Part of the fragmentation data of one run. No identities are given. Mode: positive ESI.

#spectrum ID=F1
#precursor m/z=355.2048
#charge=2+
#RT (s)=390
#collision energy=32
peak	mz	RelativeIntensity
1	56.0500	29
2	74.0603	83
3	84.0442	88
4	84.0810	25
5	86.0964	21
6	90.9806	14
7	110.0711	39
8	120.0812	22
9	129.1030	17
10	140.0711	17
11	148.1126	18
12	185.0938	19
13	203.1040	43
14	288.1887	17
15	410.5526	13
16	434.2988	24
17	479.3135	100
18	608.3567	86
19	657.4761	14
$$$$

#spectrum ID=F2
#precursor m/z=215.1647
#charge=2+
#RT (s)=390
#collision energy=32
peak	mz	RelativeIntensity
1	55.0545	31
2	62.4299	23
3	63.9356	22
4	66.8352	22
5	84.0807	86
6	84.9598	56
7	97.1009	36
8	98.7153	22
9	99.0805	31
10	125.0964	37
11	127.1240	60
12	129.1384	37
13	168.9245	52
14	182.9024	87
15	182.9411	100
16	183.0335	33
17	184.9143	37
18	186.9315	25
19	187.0263	55
20	200.9491	60
21	201.0430	63
22	202.9226	23
$$$$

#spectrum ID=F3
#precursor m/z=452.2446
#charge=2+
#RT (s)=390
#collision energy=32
peak	mz	RelativeIntensity
1	70.0649	25
2	84.0811	36
3	86.0964	8
4	88.0394	9
5	89.2269	4
6	110.0713	31
7	129.1025	50
8	134.0447	17
9	155.0830	5
10	195.0869	12
11	226.1552	4
12	277.1414	5
13	377.2114	4
14	385.7254	6
15	424.2561	12
16	425.2335	5
17	434.2310	9
18	434.7258	8
19	442.2731	29
20	443.2392	84
21	443.7424	27
22	452.2442	100
23	460.2773	18
24	461.2805	4
25	509.2783	7
26	527.2794	11
27	545.2834	4
28	553.2754	4
$$$$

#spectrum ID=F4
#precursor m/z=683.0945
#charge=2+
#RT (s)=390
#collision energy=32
peak	mz	RelativeIntensity
1	101.0711	18
2	102.0550	8
3	110.0716	100
4	120.0813	12
5	129.1026	37
6	130.0501	23
7	136.0760	23
8	147.0763	25
9	156.0772	58
10	185.1659	15
11	195.0860	8
12	201.1235	33
13	229.1187	15
14	269.1599	9
15	344.1434	18
16	415.1835	12
17	460.2782	11
18	671.5834	26
19	671.8403	51
20	672.0925	29
21	672.3422	18
22	676.6485	9
23	678.3378	11
24	678.5872	10
25	678.8455	12
26	852.9444	12
27	916.9728	11
28	917.4990	10
$$$$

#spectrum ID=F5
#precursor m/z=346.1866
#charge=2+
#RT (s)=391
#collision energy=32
peak	mz	RelativeIntensity
1	53.3572	44
2	70.0654	48
3	110.0709	96
4	162.0931	47
5	204.0735	51
6	302.8087	100
7	533.4365	62
$$$$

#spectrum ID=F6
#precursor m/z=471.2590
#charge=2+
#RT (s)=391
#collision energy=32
peak	mz	RelativeIntensity
1	70.0656	11
2	84.0444	91
3	86.0964	31
4	101.0707	12
5	102.0556	18
6	106.0492	11
7	110.0712	100
8	130.0502	32
9	147.0768	28
10	195.0758	9
11	203.1045	15
12	213.0843	9
13	284.1373	11
14	299.2000	10
15	411.7075	19
16	412.2005	9
17	420.7108	10
18	425.7009	13
19	434.7042	15
20	435.2049	13
21	443.7090	15
22	452.7247	10
23	453.2326	9
24	453.7286	8
25	462.3001	40
26	462.7455	21
27	471.2584	92
28	640.3696	9
$$$$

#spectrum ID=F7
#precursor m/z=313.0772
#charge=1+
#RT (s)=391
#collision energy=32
peak	mz	RelativeIntensity
1	57.0703	4
2	73.0468	2
3	84.0812	4
4	91.0544	23
5	110.0710	3
6	112.1123	3
7	149.0234	10
8	265.0211	6
9	266.9955	4
10	281.0526	24
11	283.0309	16
12	297.0481	6
13	299.0616	100
$$$$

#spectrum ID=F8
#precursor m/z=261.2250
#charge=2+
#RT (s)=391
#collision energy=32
peak	mz	RelativeIntensity
1	58.0653	24
2	84.0816	17
3	84.9598	14
4	85.0288	24
5	112.1122	43
6	143.0850	22
7	173.2815	12
8	192.5586	14
9	201.0456	18
10	202.1636	16
11	203.1065	33
12	214.9580	16
13	215.1831	14
14	218.8708	14
15	224.1823	29
16	243.1378	17
17	252.7117	100
18	253.2133	27
19	261.2281	46
20	341.0278	17
21	393.3121	31
$$$$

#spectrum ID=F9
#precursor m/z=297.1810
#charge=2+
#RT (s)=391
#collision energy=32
peak	mz	RelativeIntensity
1	73.0467	3
2	74.7609	1
3	87.0552	2
4	88.0390	2
5	91.0567	2
6	134.0449	2
7	225.0431	2
8	226.6502	5
9	227.1518	2
10	235.6567	2
11	248.9941	1
12	249.6483	1
13	258.6573	2
14	259.1625	1
15	261.1479	1
16	265.0206	7
17	267.0014	3
18	281.0513	22
19	282.0553	2
20	283.0309	20
21	284.0315	1
22	285.0472	3
23	299.0619	100
24	300.0608	7
25	302.7754	1
26	415.2917	2
27	479.3203	2
$$$$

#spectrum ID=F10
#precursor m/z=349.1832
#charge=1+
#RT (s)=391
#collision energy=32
peak	mz	RelativeIntensity
1	80.0979	1
2	85.0283	3
3	90.0332	1
4	109.1004	1
5	146.0534	1
6	264.7611	1
7	349.1811	100
$$$$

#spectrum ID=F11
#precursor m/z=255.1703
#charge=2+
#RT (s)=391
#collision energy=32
peak	mz	RelativeIntensity
1	82.1069	12
2	84.9603	26
3	116.0153	16
4	130.0693	14
5	148.8218	14
6	168.1245	22
7	195.1192	25
8	215.1639	32
9	215.6686	15
10	223.0619	21
11	224.1701	23
12	225.0443	39
13	227.0190	29
14	228.1555	14
15	237.1602	100
16	240.9366	50
17	241.0377	38
18	241.9581	19
19	246.1654	23
$$$$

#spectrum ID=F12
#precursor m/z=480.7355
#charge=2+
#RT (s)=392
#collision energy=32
peak	mz	RelativeIntensity
1	72.0809	7
2	84.0807	6
3	86.0954	3
4	120.0663	3
5	120.0884	3
6	187.1077	13
7	192.1379	4
8	193.1367	3
9	215.1003	5
10	223.1441	3
11	224.1488	4
12	237.1599	12
13	238.1631	12
14	333.2282	4
15	350.2250	4
16	351.2369	13
17	417.2800	7
18	434.2959	6
19	435.2935	100
20	436.3024	11
21	462.3034	5
22	532.2766	5
23	647.3095	3
24	746.3807	4
$$$$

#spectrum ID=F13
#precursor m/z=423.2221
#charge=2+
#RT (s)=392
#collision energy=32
peak	mz	RelativeIntensity
1	70.0653	4
2	72.0809	61
3	110.0728	5
4	141.1020	12
5	169.0972	5
6	170.0809	5
7	175.1199	4
8	187.1080	100
9	188.1106	5
10	201.1243	11
11	215.1028	31
12	229.1188	9
13	236.1637	12
14	239.1510	6
15	269.1494	4
16	274.1862	7
17	287.1380	8
18	290.2098	8
19	316.1776	6
20	352.2471	4
21	403.2301	27
22	404.2334	6
23	406.2923	13
24	423.2163	6
25	502.3019	4
26	532.2697	23
27	631.3405	41
28	632.3458	9
$$$$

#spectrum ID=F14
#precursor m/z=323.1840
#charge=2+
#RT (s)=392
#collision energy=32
peak	mz	RelativeIntensity
1	110.0709	100
2	156.0776	68
3	183.9555	11
4	190.8727	24
5	191.3702	12
6	208.8850	35
7	218.8688	42
8	248.8805	14
9	258.8629	18
10	275.1265	43
11	276.8768	16
12	282.1707	30
13	282.6625	14
14	296.1678	27
15	302.7872	19
16	305.1740	70
17	305.6746	20
18	308.9321	38
19	314.1771	98
20	314.6772	21
21	487.5616	11
22	573.6051	11
$$$$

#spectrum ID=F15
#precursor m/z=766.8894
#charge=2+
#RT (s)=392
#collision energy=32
peak	mz	RelativeIntensity
1	110.0712	100
2	120.0815	22
3	126.0556	12
4	129.1024	70
5	130.0502	14
6	136.0748	19
7	138.0563	10
8	147.0764	19
9	167.0860	9
10	186.0797	9
11	201.1254	13
12	251.1514	9
13	302.7560	9
14	310.1422	10
15	469.1966	9
16	714.3796	11
17	718.0065	10
18	736.6860	11
19	757.3856	12
20	757.8774	19
21	758.3669	10
22	760.3903	18
23	760.6984	20
24	761.0297	17
25	761.3553	12
26	1047.0854	10
$$$$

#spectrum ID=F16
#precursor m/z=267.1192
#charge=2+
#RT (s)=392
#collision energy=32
peak	mz	RelativeIntensity
1	75.0277	4
2	107.0492	43
3	120.0802	5
4	143.5503	4
5	158.5915	5
6	179.1058	9
7	209.0809	22
8	235.1028	4
9	239.0001	30
10	248.9813	5
11	267.1212	100
$$$$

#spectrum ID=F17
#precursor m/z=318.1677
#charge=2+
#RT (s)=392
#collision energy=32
peak	mz	RelativeIntensity
1	85.0279	13
2	102.0558	11
3	110.0718	23
4	156.0783	37
5	199.1335	28
6	202.8740	11
7	218.8676	20
8	221.1036	17
9	221.4875	10
10	249.0992	33
11	267.1097	33
12	297.1855	27
13	300.1577	16
14	302.8178	12
15	315.1958	35
16	318.1653	100
17	436.7104	10
$$$$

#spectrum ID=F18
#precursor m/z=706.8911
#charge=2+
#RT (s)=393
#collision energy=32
peak	mz	RelativeIntensity
1	102.0551	5
2	129.1024	69
3	130.0501	11
4	130.1056	4
5	147.0766	17
6	186.1240	8
7	195.1138	3
8	197.1655	3
9	216.0978	8
10	240.1343	13
11	260.1605	8
12	329.1818	3
13	470.2170	3
14	555.3098	3
15	565.2992	9
16	583.3088	13
17	584.3115	3
18	585.3362	5
19	619.8600	3
20	654.3751	4
21	660.3698	5
22	682.3771	8
23	684.3988	3
24	706.8946	100
25	731.4077	9
26	732.4081	3
27	753.4141	4
28	830.4730	5
$$$$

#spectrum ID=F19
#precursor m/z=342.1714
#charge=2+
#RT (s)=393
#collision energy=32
peak	mz	RelativeIntensity
1	86.0964	60
2	88.0397	6
3	110.0712	39
4	111.9073	6
5	116.0708	9
6	141.1026	8
7	156.0770	99
8	156.1038	12
9	183.1120	9
10	199.1827	9
11	201.1235	100
12	202.1243	7
13	229.1180	11
14	269.1582	11
15	340.1959	6
16	455.2262	27
17	456.2151	5
$$$$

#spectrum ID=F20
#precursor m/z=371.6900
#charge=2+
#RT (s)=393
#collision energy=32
peak	mz	RelativeIntensity
1	70.0292	3
2	72.0809	32
3	84.0445	93
4	86.0965	43
5	88.0393	8
6	101.0706	7
7	118.0866	13
8	129.0660	99
9	129.1014	5
10	130.0686	4
11	132.1021	54
12	133.1059	4
13	139.0858	3
14	167.0817	5
15	195.0775	25
16	197.1296	19
17	212.1028	42
18	213.1064	3
19	223.0707	12
20	228.1436	4
21	233.1156	4
22	238.1203	9
23	240.0982	100
24	241.1000	11
25	243.1335	28
26	308.1627	7
27	325.1807	3
28	354.1670	14
$$$$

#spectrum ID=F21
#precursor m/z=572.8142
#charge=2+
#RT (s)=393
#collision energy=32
peak	mz	RelativeIntensity
1	84.0445	46
2	84.0807	15
3	86.0965	100
4	101.0712	13
5	102.0552	9
6	110.0715	21
7	126.0550	10
8	129.1024	32
9	131.1181	43
10	138.0547	9
11	147.1126	10
12	186.0779	8
13	201.1240	16
14	203.1014	10
15	208.0962	10
16	225.1238	20
17	231.0974	18
18	242.1502	43
19	261.1555	14
20	274.0908	9
21	332.1943	24
22	360.1381	15
23	431.2606	9
24	563.8064	20
25	564.3102	16
26	572.8110	8
27	903.4806	48
28	904.4739	16
$$$$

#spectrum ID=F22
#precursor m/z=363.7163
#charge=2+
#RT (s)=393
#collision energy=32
peak	mz	RelativeIntensity
1	70.0652	36
2	72.0813	15
3	84.0451	16
4	86.0965	23
5	87.0551	36
6	88.0396	9
7	115.0511	13
8	116.0707	100
9	132.0768	46
10	136.0400	11
11	167.0464	10
12	209.0580	12
13	225.1736	10
14	226.0829	14
15	239.1514	23
16	243.1101	16
17	249.6474	8
18	263.1037	21
19	280.1312	10
20	297.6923	9
21	325.6848	12
22	342.1852	8
23	346.1992	33
24	346.6925	28
25	347.1898	12
26	385.2572	55
27	484.3271	57
28	485.3228	9
$$$$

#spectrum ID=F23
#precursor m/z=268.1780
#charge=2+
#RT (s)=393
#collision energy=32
peak	mz	RelativeIntensity
1	107.0498	5
2	110.0710	10
3	136.0607	5
4	172.0088	11
5	193.1314	100
6	223.0291	5
7	227.1665	3
8	236.1734	21
9	236.6718	6
10	241.1877	3
11	245.1755	93
12	245.2318	5
13	245.6774	24
14	259.1712	4
$$$$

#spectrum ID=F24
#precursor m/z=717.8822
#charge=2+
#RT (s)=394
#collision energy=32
peak	mz	RelativeIntensity
1	101.0713	10
2	102.0554	8
3	110.0717	39
4	120.0818	6
5	126.0548	12
6	129.1024	41
7	130.0509	9
8	136.0761	17
9	138.0565	9
10	140.0715	6
11	144.0668	7
12	147.0770	10
13	185.1647	18
14	186.0784	8
15	201.1237	8
16	203.1048	6
17	204.0880	6
18	240.1385	7
19	682.3669	6
20	695.8558	7
21	709.3699	8
22	717.8879	100
23	753.4017	11
24	812.6827	9
25	840.1693	12
26	840.4504	6
27	844.7207	6
28	852.4501	9
$$$$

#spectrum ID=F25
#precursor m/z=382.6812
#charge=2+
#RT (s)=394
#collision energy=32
peak	mz	RelativeIntensity
1	70.0289	41
2	70.0653	73
3	72.0811	100
4	84.0812	39
5	88.0394	65
6	100.9212	37
7	108.1853	40
8	110.0730	45
9	129.1036	52
10	302.7794	72
11	323.1535	50
12	498.8478	38
13	506.8581	54
$$$$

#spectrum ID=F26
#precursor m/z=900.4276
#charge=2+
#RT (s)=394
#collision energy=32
peak	mz	RelativeIntensity
1	129.1033	4
2	136.0766	4
3	138.0538	2
4	164.1177	2
5	209.1391	6
6	237.1271	5
7	253.0953	4
8	340.1422	3
9	352.1642	3
10	384.1659	3
11	402.1759	12
12	462.2474	3
13	501.2449	2
14	590.3387	5
15	616.2734	3
16	768.3711	3
17	836.3884	3
18	842.4282	7
19	843.4068	2
20	891.4144	6
21	891.9061	5
22	900.4249	100
23	1071.4568	3
24	1171.4982	2
25	1184.5764	2
26	1299.6106	6
27	1300.6373	2
28	1398.6671	4
$$$$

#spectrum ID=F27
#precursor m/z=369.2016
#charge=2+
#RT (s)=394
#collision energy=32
peak	mz	RelativeIntensity
1	70.0654	6
2	78.7481	5
3	81.0705	7
4	84.0449	15
5	84.0811	5
6	86.0965	15
7	87.8056	4
8	90.6302	4
9	92.9551	5
10	97.0995	4
11	110.0718	9
12	112.1119	23
13	114.0561	8
14	116.0710	11
15	135.1170	7
16	147.1185	9
17	161.1317	6
18	166.0893	6
19	209.1308	15
20	227.1389	100
21	229.6383	5
22	255.1340	31
23	302.7865	11
24	309.1524	8
25	372.4461	5
$$$$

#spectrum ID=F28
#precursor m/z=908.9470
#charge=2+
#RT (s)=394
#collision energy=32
peak	mz	RelativeIntensity
1	125.4051	6
2	129.1027	13
3	130.0511	10
4	136.0758	13
5	138.0551	15
6	147.0759	9
7	201.1229	7
8	284.1366	7
9	628.8998	7
10	899.6429	8
11	908.9457	100
12	931.4246	12
$$$$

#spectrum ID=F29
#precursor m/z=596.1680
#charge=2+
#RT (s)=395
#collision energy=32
peak	mz	RelativeIntensity
1	84.0444	100
2	84.0811	16
3	86.0965	73
4	101.0709	35
5	102.0544	7
6	110.0715	65
7	121.0280	15
8	126.0550	26
9	129.0657	8
10	129.1024	21
11	136.0754	25
12	138.0544	23
13	144.0652	20
14	147.0764	10
15	167.0338	10
16	168.0645	8
17	179.0344	7
18	186.0766	21
19	197.0447	9
20	201.1238	34
21	204.0864	17
22	274.0924	22
23	596.1624	87
24	760.0500	8
25	765.7341	10
26	1038.0416	10
27	1169.3547	21
28	1170.3341	11
$$$$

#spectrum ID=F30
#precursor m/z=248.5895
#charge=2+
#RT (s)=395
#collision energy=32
peak	mz	RelativeIntensity
1	54.7481	16
2	70.0654	22
3	84.9595	63
4	117.3997	17
5	174.8985	23
6	185.9107	38
7	186.0876	22
8	187.0729	43
9	198.0448	21
10	203.5744	23
11	204.9855	26
12	205.0776	35
13	212.5776	32
14	216.0534	100
15	216.9858	23
16	217.0374	20
17	220.9065	22
18	234.0641	57
19	234.9554	61
20	235.0485	31
21	243.0299	18
22	248.5895	67
23	395.1696	21
$$$$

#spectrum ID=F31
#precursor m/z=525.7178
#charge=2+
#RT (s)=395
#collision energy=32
peak	mz	RelativeIntensity
1	84.0444	51
2	87.0555	15
3	90.0549	26
4	102.0549	15
5	110.0714	100
6	167.0823	14
7	170.0431	12
8	187.0718	22
9	195.0812	37
10	204.0981	21
11	213.0871	22
12	241.0814	30
13	256.1442	12
14	290.1380	11
15	304.1340	15
16	324.1404	22
17	361.1554	24
18	361.6489	60
19	362.1506	15
20	397.1677	44
21	397.6671	14
22	405.6796	44
23	406.1805	12
24	439.1570	14
25	661.2714	11
26	847.3328	18
27	962.3676	36
28	963.3546	11
$$$$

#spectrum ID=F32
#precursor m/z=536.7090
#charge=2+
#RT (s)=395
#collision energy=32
peak	mz	RelativeIntensity
1	84.0445	26
2	84.0810	5
3	86.0966	6
4	101.0711	6
5	102.0550	5
6	110.0715	44
7	120.0811	13
8	136.0756	9
9	195.0808	7
10	201.1243	7
11	226.0792	5
12	256.1451	7
13	412.1441	16
14	416.6709	20
15	417.1687	6
16	492.1840	8
17	492.6799	11
18	493.1783	4
19	501.1887	6
20	527.7010	5
21	528.1940	6
22	536.7093	100
23	549.2017	12
24	633.2909	5
25	661.2722	5
26	675.3212	5
27	735.2867	7
28	832.3400	6
$$$$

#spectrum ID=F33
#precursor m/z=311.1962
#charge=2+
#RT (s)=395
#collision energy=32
peak	mz	RelativeIntensity
1	69.0703	11
2	69.6216	3
3	84.0444	6
4	86.2418	3
5	110.0721	15
6	120.0818	4
7	156.0796	4
8	161.1048	3
9	208.5872	3
10	218.8714	5
11	247.1844	4
12	256.1860	33
13	256.6861	10
14	260.0755	17
15	261.0443	4
16	265.1907	28
17	265.6928	10
18	279.1886	21
19	279.6880	8
20	284.8822	5
21	288.1942	69
22	288.6936	23
23	296.9197	11
24	302.1922	7
25	302.6992	4
26	311.2005	100
27	352.2540	4
28	418.5945	3
$$$$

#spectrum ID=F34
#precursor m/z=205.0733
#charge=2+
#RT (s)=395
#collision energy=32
peak	mz	RelativeIntensity
1	70.9573	4
2	83.9298	3
3	84.0446	21
4	84.9597	8
5	116.9961	3
6	127.9563	9
7	128.9997	6
8	141.9360	5
9	144.9968	3
10	145.9670	20
11	149.0240	12
12	159.9466	12
13	163.9778	8
14	172.9863	25
15	173.9632	3
16	174.9998	4
17	176.9793	4
18	177.0106	4
19	177.0419	5
20	177.9564	23
21	187.0020	13
22	188.0716	5
23	190.9966	100
24	191.9719	29
25	209.0082	4
26	271.0949	3
27	299.0935	6
28	316.1191	3
$$$$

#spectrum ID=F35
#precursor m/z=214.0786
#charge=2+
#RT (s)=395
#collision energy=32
peak	mz	RelativeIntensity
1	55.9346	7
2	84.0445	31
3	85.0284	9
4	86.0323	5
5	86.0966	7
6	141.0016	8
7	154.1243	6
8	165.9032	5
9	167.9176	5
10	168.9271	14
11	171.1512	5
12	183.9122	100
13	184.9192	5
14	185.9298	12
15	186.9354	9
16	196.1342	10
17	199.9441	10
18	201.9234	39
19	203.9373	22
20	205.0730	34
21	205.5751	6
22	214.0793	13
23	217.9553	13
24	219.9345	11
25	298.1158	5
26	299.0907	7
27	302.7757	5
28	316.1207	6
$$$$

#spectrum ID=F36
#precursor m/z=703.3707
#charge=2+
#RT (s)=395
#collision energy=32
peak	mz	RelativeIntensity
1	101.0709	39
2	110.0716	100
3	126.0549	33
4	129.1021	41
5	132.1017	22
6	136.0767	19
7	138.0550	34
8	144.0653	31
9	186.0767	43
10	201.1240	45
11	204.0869	30
12	223.1078	22
13	414.2038	13
14	699.3461	12
15	703.3768	46
16	734.3998	14
17	734.7173	21
18	802.0743	26
19	802.4152	29
20	802.7231	13
21	813.3810	13
22	813.7379	19
23	856.0886	14
24	856.4264	24
25	856.7589	19
26	1101.0674	14
27	1101.5684	13
28	1102.0612	12
$$$$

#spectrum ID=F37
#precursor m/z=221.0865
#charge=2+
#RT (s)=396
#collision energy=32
peak	mz	RelativeIntensity
1	84.0445	78
2	84.9601	7
3	86.0962	15
4	90.9770	5
5	102.0555	8
6	151.0195	5
7	161.0136	6
8	168.5665	10
9	169.0302	4
10	177.5721	10
11	182.5632	5
12	191.0759	13
13	191.5686	8
14	200.0813	9
15	205.0731	100
16	205.5732	19
17	207.0130	5
18	214.0784	46
19	214.5802	10
20	253.0852	4
21	271.0985	9
22	278.0461	4
23	281.0843	7
24	296.0540	6
25	298.1051	14
26	299.0914	21
27	316.1139	12
28	326.1035	6
$$$$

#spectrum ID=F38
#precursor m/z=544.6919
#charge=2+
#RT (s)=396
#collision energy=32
peak	mz	RelativeIntensity
1	84.0445	11
2	86.0970	10
3	102.0554	5
4	110.0714	13
5	130.0664	9
6	136.0761	8
7	300.1058	11
8	309.1112	6
9	323.1090	5
10	336.1208	6
11	344.6298	6
12	380.6202	8
13	387.6299	8
14	389.1352	9
15	424.6527	13
16	429.1472	15
17	429.6469	5
18	443.1450	16
19	443.6498	6
20	464.6671	11
21	465.1715	6
22	500.1582	6
23	500.6600	26
24	501.1602	10
25	509.1728	28
26	509.6749	14
27	536.1840	5
28	544.6913	100
$$$$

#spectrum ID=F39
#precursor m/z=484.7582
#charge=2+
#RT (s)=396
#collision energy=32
peak	mz	RelativeIntensity
1	70.0650	25
2	72.0805	15
3	84.0444	40
4	84.0809	35
5	86.0967	19
6	88.0391	14
7	101.0708	16
8	110.0715	100
9	120.0808	53
10	129.1020	44
11	136.0761	13
12	156.0776	11
13	184.1104	10
14	201.1224	23
15	209.0898	11
16	239.1514	11
17	255.9715	9
18	338.3527	10
19	423.7229	10
20	442.2730	10
21	467.2403	15
22	475.7538	98
23	476.2461	40
24	478.5869	14
25	484.7589	24
26	527.2791	11
$$$$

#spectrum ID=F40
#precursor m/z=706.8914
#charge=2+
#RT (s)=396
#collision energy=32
peak	mz	RelativeIntensity
1	101.0713	20
2	102.0548	16
3	110.0714	100
4	120.0808	16
5	126.0558	8
6	129.0669	9
7	129.1020	70
8	130.0502	15
9	136.0755	44
10	147.0755	22
11	185.1669	11
12	201.1259	23
13	216.1000	9
14	223.1068	42
15	226.1229	9
16	231.0949	11
17	240.1362	10
18	251.1038	17
19	678.3654	22
20	678.7051	13
21	787.3235	11
22	937.9089	10
$$$$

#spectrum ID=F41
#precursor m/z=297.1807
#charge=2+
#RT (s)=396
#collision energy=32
peak	mz	RelativeIntensity
1	73.0467	3
2	74.7603	1
3	81.0692	2
4	87.0549	1
5	88.0384	1
6	99.0806	2
7	138.0518	2
8	150.0773	3
9	151.0785	2
10	217.6438	2
11	225.0428	2
12	226.6509	4
13	227.1477	1
14	235.6538	2
15	250.8749	1
16	258.6552	2
17	261.1476	1
18	265.0193	6
19	266.9942	4
20	279.1620	1
21	281.0515	20
22	282.0543	1
23	283.0302	18
24	284.0336	1
25	285.0463	2
26	299.0616	100
27	300.0604	7
$$$$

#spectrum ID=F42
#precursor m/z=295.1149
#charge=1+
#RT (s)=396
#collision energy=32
peak	mz	RelativeIntensity
1	150.0777	100
2	195.0920	1
$$$$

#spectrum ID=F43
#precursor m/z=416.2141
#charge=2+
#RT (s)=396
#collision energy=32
peak	mz	RelativeIntensity
1	70.0654	4
2	72.0808	48
3	83.8109	2
4	86.0967	3
5	88.0394	3
6	110.0722	6
7	112.0880	2
8	128.0712	5
9	129.1030	3
10	141.1033	8
11	169.0960	3
12	170.0813	5
13	175.1204	3
14	187.1080	100
15	188.1111	5
16	215.1030	27
17	239.1520	5
18	256.1833	3
19	274.1885	13
20	287.1366	8
21	304.1590	2
22	309.1666	3
23	403.2307	41
24	403.8922	3
25	404.2322	7
26	518.2562	17
27	617.3256	24
28	618.3315	6
$$$$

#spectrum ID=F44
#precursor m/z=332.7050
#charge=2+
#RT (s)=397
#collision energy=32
peak	mz	RelativeIntensity
1	70.0654	12
2	72.0812	13
3	85.0285	18
4	91.0548	10
5	93.0698	13
6	95.0862	10
7	110.0720	28
8	112.0863	12
9	125.0972	13
10	147.1159	15
11	156.0772	16
12	157.1096	12
13	171.1028	25
14	175.1186	53
15	189.1154	13
16	275.2026	17
17	277.1391	11
18	281.1875	34
19	293.6751	13
20	294.1693	28
21	305.6912	19
22	312.1776	100
23	313.1822	15
24	314.6953	85
25	315.1950	33
26	323.6975	56
27	324.2019	21
28	338.1939	11
$$$$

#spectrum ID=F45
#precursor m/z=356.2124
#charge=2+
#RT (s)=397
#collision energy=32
peak	mz	RelativeIntensity
1	51.0635	9
2	56.0497	16
3	66.1471	12
4	74.0601	100
5	84.0444	57
6	85.6650	8
7	85.7551	8
8	120.0810	17
9	140.0721	22
10	168.0660	14
11	170.9489	9
12	185.0892	10
13	203.1016	31
14	231.0979	20
15	235.8004	8
16	255.6660	10
17	289.5730	10
18	347.2060	15
19	436.3070	24
20	481.3281	92
21	482.3363	12
22	610.3787	58
23	611.3664	18
$$$$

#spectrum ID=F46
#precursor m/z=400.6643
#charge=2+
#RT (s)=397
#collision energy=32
peak	mz	RelativeIntensity
1	69.0700	8
2	74.0609	2
3	84.0445	2
4	86.0964	100
5	87.0996	4
6	110.0714	37
7	156.0768	2
8	159.0925	4
9	164.0823	1
10	188.0707	3
11	203.1035	3
12	225.0998	2
13	236.0680	3
14	253.0930	13
15	271.1040	4
16	340.1229	4
17	364.3893	1
18	368.1163	8
19	386.1332	2
20	400.6638	5
21	457.1839	4
22	483.1443	9
23	484.1553	2
24	501.1544	1
25	568.3618	1
26	569.3647	3
27	687.2396	14
28	688.2243	3
$$$$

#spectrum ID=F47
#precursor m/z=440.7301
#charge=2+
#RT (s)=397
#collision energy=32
peak	mz	RelativeIntensity
1	70.0658	11
2	76.0449	9
3	84.0447	12
4	84.0811	26
5	86.0960	41
6	90.0274	10
7	110.0714	89
8	112.1126	36
9	114.0551	14
10	129.1036	19
11	130.0877	13
12	147.1138	13
13	156.0785	18
14	160.0196	10
15	201.1258	14
16	209.1288	18
17	227.1400	100
18	251.7683	9
19	255.1354	16
20	284.1713	25
21	397.2391	10
22	407.8123	11
23	409.1374	12
24	409.7318	12
25	418.7324	65
26	419.2347	24
27	582.3358	30
28	657.3687	9
$$$$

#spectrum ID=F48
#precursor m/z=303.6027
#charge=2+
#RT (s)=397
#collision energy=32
peak	mz	RelativeIntensity
1	68.0591	6
2	70.0816	5
3	81.0699	7
4	84.0441	10
5	85.0280	6
6	98.8842	5
7	99.0810	7
8	111.9427	5
9	121.0403	5
10	130.0498	10
11	160.0951	5
12	170.2173	5
13	196.5734	57
14	197.0768	9
15	198.1509	7
16	210.5714	47
17	211.0713	6
18	219.5750	11
19	244.1576	7
20	248.0871	22
21	252.0891	47
22	252.5935	11
23	266.0868	53
24	266.5902	12
25	270.9207	8
26	275.0916	20
27	288.9275	8
28	303.6028	100
$$$$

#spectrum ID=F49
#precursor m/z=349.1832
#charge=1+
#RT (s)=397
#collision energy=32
peak	mz	RelativeIntensity
1	84.0807	3
2	98.8882	3
3	217.9113	3
4	349.1838	100
$$$$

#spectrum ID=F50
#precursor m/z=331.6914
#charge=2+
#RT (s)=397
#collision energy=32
peak	mz	RelativeIntensity
1	57.2376	42
2	62.9585	44
3	70.0652	49
4	72.0808	100
5	84.0435	51
6	85.0282	74
7	110.0700	79
8	230.3229	44
9	273.1357	65
10	312.1700	53
11	313.0943	64
12	313.6825	53
13	545.4550	55
$$$$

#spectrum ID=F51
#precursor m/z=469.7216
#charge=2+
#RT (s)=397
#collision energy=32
peak	mz	RelativeIntensity
1	72.0808	14
2	84.0449	44
3	84.0806	13
4	86.0963	18
5	102.0542	15
6	110.0714	100
7	112.1123	13
8	129.0664	9
9	129.1028	14
10	185.0969	10
11	201.1237	13
12	227.1386	29
13	228.4948	9
14	279.1762	13
15	297.1852	36
16	302.8033	14
17	315.1947	51
18	316.1985	12
19	333.2059	19
20	378.1424	25
21	442.6993	18
22	455.8881	12
23	570.2173	42
$$$$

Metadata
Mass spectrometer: Thermo Q Exactive HF-X Orbitrap
Preparation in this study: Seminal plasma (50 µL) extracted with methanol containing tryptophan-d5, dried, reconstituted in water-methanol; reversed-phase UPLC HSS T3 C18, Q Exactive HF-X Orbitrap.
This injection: run type: pooled QC; chromatography: Reversed phase; Acquity UPLC HSS T3 C18 (100 x 2.1mm, 1.8um); material: Seminal plasma
Dataset: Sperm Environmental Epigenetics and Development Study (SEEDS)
